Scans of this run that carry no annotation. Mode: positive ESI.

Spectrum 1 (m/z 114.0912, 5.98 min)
Peak m/z     Relative
-------------------------
91.5414      187
114.0912     1000

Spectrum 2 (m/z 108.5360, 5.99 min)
Peak m/z     Relative
-------------------------
98.5109      1000
105.0178     187

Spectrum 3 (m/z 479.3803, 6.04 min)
Peak m/z     Relative
-------------------------
201.0121     115
262.0358     137
337.0950     130
351.9921     142
379.1609     122
385.1613     117
402.1882     140
434.2509     115
437.0476     170
438.2453     127
461.3609     122
476.9783     147
477.3735     125
479.3796     1000

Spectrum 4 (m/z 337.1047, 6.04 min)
Peak m/z     Relative
-------------------------
95.9528      169
125.0255     234
193.0871     411
220.9097     452
235.9243     314
238.9016     379
252.0002     258
293.0972     508
293.1414     532
293.6862     185
304.1795     411
315.6970     564
335.2046     589
337.1069     1000

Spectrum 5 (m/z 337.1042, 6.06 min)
Peak m/z     Relative
-------------------------
133.0184     201
182.0374     226
216.9184     201
216.9418     141
219.0522     191
221.0575     159
237.2178     152
279.0934     184
296.1205     216
296.1821     216
304.6895     156
313.1977     134
319.2463     131
337.1043     1000

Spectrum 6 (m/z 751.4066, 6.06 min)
Peak m/z     Relative
-------------------------
235.0092     333
284.8417     267
288.1561     250
339.6525     283
365.1066     306
434.9059     294
443.2622     267
447.1716     261
502.2165     278
503.1213     306
589.3535     283
633.2885     333
703.7971     300
751.4103     1000

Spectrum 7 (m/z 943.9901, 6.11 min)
Peak m/z     Relative
-------------------------
103.0409     266
163.0613     276
222.9829     385
353.9681     255
405.3202     375
457.2115     245
510.1555     281
589.3774     495
653.0767     260
658.7331     234
707.2558     229
829.7344     245
941.4913     286
943.9941     1000

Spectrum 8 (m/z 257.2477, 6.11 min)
Peak m/z     Relative
-------------------------
85.1061      1000
101.0628     765
108.0877     470
111.1138     456
153.1646     588
155.8357     88
158.0098     706
161.0328     941
163.1462     603
175.9390     823
235.1311     985
239.1537     618

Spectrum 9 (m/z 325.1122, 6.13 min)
Peak m/z     Relative
-------------------------
85.0276      507
140.0233     451
145.0495     764
163.0624     938
182.9961     750
184.0302     528
188.1850     486
191.0511     507
266.0349     458
303.6674     944
312.1682     1000
312.6698     812
313.1712     507
323.1582     486

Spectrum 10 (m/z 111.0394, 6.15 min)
Peak m/z     Relative
-------------------------
77.9984      440
79.0165      472
87.0049      1000
88.0237      528
95.9918      464
96.0074      544
97.0112      552
98.0144      544
99.0095      520
108.0195     592

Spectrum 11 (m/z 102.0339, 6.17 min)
Peak m/z     Relative
-------------------------
79.0217      901
84.9576      321
88.0218      1000
97.0289      580
98.0301      691

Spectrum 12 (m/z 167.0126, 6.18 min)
Peak m/z     Relative
-------------------------
84.9576      1000
111.0132     481
125.0901     426
139.0395     602
162.0112     537

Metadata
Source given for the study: Homo sapiens
Instrument: maXis
This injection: method: UPLC-Q-TOF maXis positive mode; material: personal beauty product
Data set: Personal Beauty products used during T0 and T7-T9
